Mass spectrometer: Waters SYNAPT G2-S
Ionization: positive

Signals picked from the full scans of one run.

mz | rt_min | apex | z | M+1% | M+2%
180.080 | 12.97 | 3.7e2 | - | - | -
155.155 | 12.97 | 3.6e2 | - | - | -
175.123 | 12.97 | 3.2e2 | - | - | -
149.071 | 12.97 | 2.5e2 | - | - | -
191.118 | 12.97 | 2.4e2 | - | - | -
136.076 | 12.97 | 1.8e2 | - | - | -
229.067 | 13.03 | 6.3e2 | - | - | -
139.124 | 13.03 | 5.5e2 | - | - | -
189.052 | 13.03 | 4.6e2 | - | - | -
382.315 | 13.03 | 4.3e2 | - | - | -
705.504 | 13.03 | 3.5e2 | - | - | -
166.108 | 13.03 | 2.7e2 | - | - | -
467.204 | 13.11 | 2.2e3 | - | - | -
483.179 | 13.11 | 1.7e3 | - | - | -
271.152 | 13.11 | 1.2e3 | - | - | -
139.098 | 13.11 | 5.8e2 | - | - | -
280.095 | 13.11 | 4.4e2 | - | - | -
329.229 | 13.11 | 4.2e2 | - | - | -
354.894 | 13.11 | 3.8e2 | - | - | -
780.153 | 13.11 | 3.1e2 | - | - | -
299.146 | 13.11 | 2.3e2 | - | - | -
395.241 | 13.11 | 2.2e2 | - | - | -
248.871 | 13.17 | 1.7e3 | - | - | -
234.894 | 13.17 | 1.6e3 | - | - | -
112.896 | 13.17 | 1.1e3 | - | - | -
405.173 | 13.17 | 9.4e2 | - | - | -
123.941 | 13.17 | 9.2e2 | - | - | -
572.838 | 13.17 | 8.1e2 | - | - | -
370.868 | 13.17 | 7.9e2 | - | - | -
479.852 | 13.17 | 7.4e2 | - | - | -
107.968 | 13.17 | 7.1e2 | - | - | -
399.178 | 13.17 | 6.5e2 | - | - | -
114.894 | 13.17 | 5.1e2 | - | - | -
831.682 | 13.17 | 5.0e2 | - | - | -
133.077 | 13.17 | 4.0e2 | - | - | -
216.923 | 13.25 | 1.9e3 | - | - | -
420.884 | 13.25 | 1.9e3 | - | - | -
352.897 | 13.25 | 1.7e3 | - | - | -
190.912 | 13.25 | 1.7e3 | - | - | -
682.797 | 13.25 | 1.6e3 | - | - | -
294.939 | 13.25 | 1.4e3 | - | - | -
656.795 | 13.25 | 1.4e3 | - | - | -
259.915 | 13.25 | 1.4e3 | - | - | -
146.981 | 13.25 | 1.3e3 | - | - | -
384.845 | 13.25 | 1.1e3 | - | - | -
452.832 | 13.25 | 1.0e3 | - | - | -
546.821 | 13.25 | 9.7e2 | - | - | -
438.855 | 13.25 | 8.6e2 | - | - | -
139.915 | 13.25 | 8.3e2 | - | - | -
588.809 | 13.25 | 7.7e2 | - | - | -
218.920 | 13.25 | 7.6e2 | - | - | -
454.829 | 13.25 | 7.2e2 | - | - | -
760.219 | 13.25 | 6.8e2 | - | - | -
243.942 | 13.25 | 6.8e2 | - | - | -
264.845 | 13.25 | 6.7e2 | - | - | -
395.886 | 13.25 | 6.7e2 | - | - | -
178.123 | 13.25 | 6.1e2 | - | - | -
177.114 | 13.25 | 5.3e2 | - | - | -
672.767 | 13.25 | 5.2e2 | - | - | -
275.890 | 13.25 | 4.8e2 | - | - | -
386.842 | 13.25 | 4.1e2 | - | - | -
336.837 | 13.25 | 3.9e2 | - | - | -
845.699 | 13.25 | 3.8e2 | - | - | -
398.240 | 13.25 | 3.6e2 | - | - | -
437.872 | 13.25 | 3.4e2 | - | - | -
266.841 | 13.25 | 2.8e2 | - | - | -
158.097 | 13.31 | 1.9e3 | - | - | -
148.087 | 13.31 | 1.7e3 | - | - | -
387.136 | 13.31 | 1.6e3 | - | - | -
136.112 | 13.31 | 1.4e3 | - | - | -
463.878 | 13.31 | 1.3e3 | - | - | -
216.127 | 13.31 | 7.8e2 | - | - | -
126.077 | 13.31 | 6.9e2 | - | - | -
190.098 | 13.31 | 5.3e2 | - | - | -
320.864 | 13.31 | 4.5e2 | - | - | -
100.113 | 13.37 | 1.6e3 | - | - | -
138.972 | 13.45 | 2.0e3 | - | - | -
102.955 | 13.45 | 1.6e3 | - | - | -
141.936 | 13.45 | 1.6e3 | - | - | -
143.981 | 13.45 | 1.4e3 | - | - | -
133.064 | 13.45 | 1.3e3 | - | - | -
110.009 | 13.45 | 1.1e3 | - | - | -
272.879 | 13.45 | 3.0e2 | - | - | -
241.884 | 13.51 | 2.0e3 | - | - | -
109.970 | 13.51 | 1.8e3 | - | - | -
197.917 | 13.51 | 1.4e3 | - | - | -
213.889 | 13.51 | 1.2e3 | - | - | -
149.954 | 13.51 | 6.9e2 | - | - | -
177.957 | 13.51 | 3.6e2 | - | - | -
214.896 | 13.51 | 2.8e2 | - | - | -
187.128 | 13.58 | 8.6e2 | - | - | -
160.966 | 13.58 | 6.6e2 | - | - | -
125.963 | 13.58 | 5.8e2 | - | - | -
109.961 | 13.58 | 5.5e2 | - | - | -
151.950 | 13.58 | 4.8e2 | - | - | -
123.956 | 13.58 | 4.1e2 | - | - | -
127.980 | 13.64 | 6.2e2 | - | - | -
347.814 | 13.64 | 5.2e2 | - | - | -
150.935 | 13.64 | 2.8e2 | - | - | -
111.969 | 13.72 | 1.8e3 | - | - | -
116.975 | 13.72 | 8.1e2 | - | - | -
258.889 | 13.72 | 6.6e2 | - | - | -
297.876 | 13.72 | 4.0e2 | - | - | -
159.969 | 13.72 | 1.9e2 | - | - | -
131.951 | 13.78 | 2.1e3 | - | - | -
219.898 | 13.78 | 9.5e2 | - | - | -
192.922 | 13.78 | 7.5e2 | - | - | -
227.883 | 13.78 | 7.4e2 | - | - | -
136.463 | 13.78 | 5.7e2 | - | - | -
134.943 | 13.78 | 4.8e2 | - | - | -
154.990 | 13.78 | 4.2e2 | - | - | -
220.926 | 13.78 | 3.7e2 | - | - | -
101.987 | 13.78 | 2.6e2 | - | - | -
172.977 | 13.83 | 2.0e3 | - | - | -
258.886 | 13.83 | 6.6e2 | - | - | -
396.790 | 13.83 | 6.2e2 | - | - | -
348.888 | 13.83 | 6.1e2 | - | - | -
172.862 | 13.83 | 5.9e2 | - | - | -
217.860 | 13.83 | 5.8e2 | - | - | -
139.963 | 13.83 | 5.5e2 | - | - | -
145.930 | 13.83 | 5.1e2 | - | - | -
408.852 | 13.83 | 4.6e2 | - | - | -
110.961 | 13.83 | 4.5e2 | - | - | -
295.836 | 13.83 | 3.5e2 | - | - | -
280.867 | 13.83 | 3.4e2 | - | - | -
233.876 | 13.83 | 2.8e2 | - | - | -
179.937 | 13.83 | 2.7e2 | - | - | -
207.932 | 13.83 | 1.8e2 | - | - | -
234.863 | 13.91 | 1.5e3 | - | - | -
135.993 | 13.91 | 1.3e3 | - | - | -
101.941 | 13.91 | 1.2e3 | - | - | -
411.759 | 13.91 | 1.1e3 | 1 | 31 | -
218.868 | 13.91 | 1.0e3 | - | - | -
201.956 | 13.91 | 9.3e2 | 1 | 17 | -
276.884 | 13.91 | 8.6e2 | - | - | -
367.825 | 13.91 | 8.3e2 | - | - | -
219.931 | 13.91 | 7.3e2 | - | - | -
303.884 | 13.91 | 6.9e2 | - | - | -
193.946 | 13.91 | 5.3e2 | - | - | -
128.972 | 13.91 | 4.9e2 | - | - | -
127.974 | 13.91 | 4.7e2 | - | - | -
196.410 | 13.91 | 4.1e2 | - | - | -
246.862 | 13.91 | 3.9e2 | - | - | -
226.392 | 13.91 | 3.8e2 | - | - | -
280.864 | 13.91 | 3.7e2 | - | - | -
368.832 | 13.91 | 3.5e2 | - | - | -
210.409 | 13.91 | 3.4e2 | - | - | -
156.966 | 13.91 | 3.4e2 | - | - | -
183.957 | 13.91 | 3.3e2 | - | - | -
293.856 | 13.91 | 3.3e2 | - | - | -
171.421 | 13.91 | 2.9e2 | - | - | -
187.405 | 13.91 | 2.5e2 | - | - | -
232.868 | 13.91 | 2.3e2 | - | - | -
114.935 | 13.91 | 2.2e2 | - | - | -
287.885 | 13.91 | 1.9e2 | - | - | -
262.857 | 13.97 | 1.7e3 | 1 | 15 | -
124.957 | 13.97 | 1.4e3 | - | - | -
275.888 | 13.97 | 1.4e3 | - | - | -
206.949 | 13.97 | 5.9e2 | - | - | -
260.862 | 13.97 | 4.9e2 | - | - | -
240.391 | 13.97 | 3.9e2 | - | - | -
238.939 | 13.97 | 3.7e2 | - | - | -
231.959 | 13.97 | 3.4e2 | - | - | -
146.952 | 13.97 | 3.3e2 | - | - | -
211.925 | 13.97 | 2.8e2 | - | - | -
131.972 | 13.97 | 2.8e2 | - | - | -
253.907 | 13.97 | 2.5e2 | - | - | -
221.912 | 13.97 | 2.0e2 | - | - | -
191.933 | 14.05 | 1.3e3 | - | - | -
322.889 | 14.05 | 4.6e2 | - | - | -
453.785 | 14.05 | 4.5e2 | - | - | -
348.883 | 14.05 | 3.7e2 | - | - | -
409.762 | 14.05 | 3.3e2 | - | - | -
412.768 | 14.05 | 3.1e2 | - | - | -
173.870 | 14.05 | 2.9e2 | - | - | -
334.821 | 14.05 | 2.9e2 | - | - | -
240.894 | 14.05 | 2.7e2 | - | - | -
373.814 | 14.05 | 2.6e2 | - | - | -
309.083 | 14.05 | 2.6e2 | - | - | -
261.900 | 14.05 | 2.4e2 | - | - | -
363.793 | 14.05 | 2.3e2 | - | - | -
365.830 | 14.05 | 2.3e2 | - | - | -
247.893 | 14.10 | 1.2e3 | - | - | -
392.815 | 14.10 | 5.4e2 | - | - | -
425.782 | 14.10 | 4.1e2 | - | - | -
193.951 | 14.10 | 3.9e2 | - | - | -
183.931 | 14.10 | 3.2e2 | - | - | -
223.958 | 14.10 | 2.9e2 | - | - | -
228.885 | 14.10 | 2.8e2 | - | - | -
301.847 | 14.10 | 2.4e2 | - | - | -
207.944 | 14.10 | 2.0e2 | - | - | -
288.104 | 14.10 | 1.9e2 | - | - | -
212.396 | 14.10 | 1.7e2 | - | - | -
402.808 | 14.18 | 4.4e2 | - | - | -
192.913 | 14.18 | 2.9e2 | - | - | -
309.857 | 14.18 | 2.8e2 | - | - | -
329.850 | 14.18 | 1.9e2 | - | - | -
160.963 | 14.24 | 4.0e2 | - | - | -
140.960 | 14.24 | 2.7e2 | - | - | -
387.834 | 14.24 | 2.2e2 | - | - | -
156.992 | 14.24 | 2.2e2 | - | - | -
307.942 | 14.30 | 2.0e2 | - | - | -
221.163 | 14.30 | 1.8e2 | - | - | -
411.755 | 14.38 | 8.6e2 | - | - | -
276.889 | 14.38 | 5.0e2 | - | - | -
179.989 | 14.38 | 2.2e2 | - | - | -
183.921 | 14.43 | 3.8e2 | - | - | -
212.938 | 14.43 | 2.3e2 | - | - | -
155.963 | 14.43 | 2.1e2 | - | - | -
247.881 | 14.51 | 3.7e2 | - | - | -
193.939 | 14.51 | 3.4e2 | - | - | -
408.857 | 14.51 | 3.2e2 | - | - | -
303.880 | 14.51 | 2.4e2 | - | - | -
347.850 | 14.51 | 2.2e2 | - | - | -
107.951 | 14.51 | 1.8e2 | - | - | -
232.987 | 14.57 | 4.0e2 | - | - | -
489.734 | 14.57 | 1.5e2 | - | - | -
221.075 | 14.64 | 1.2e2 | - | - | -
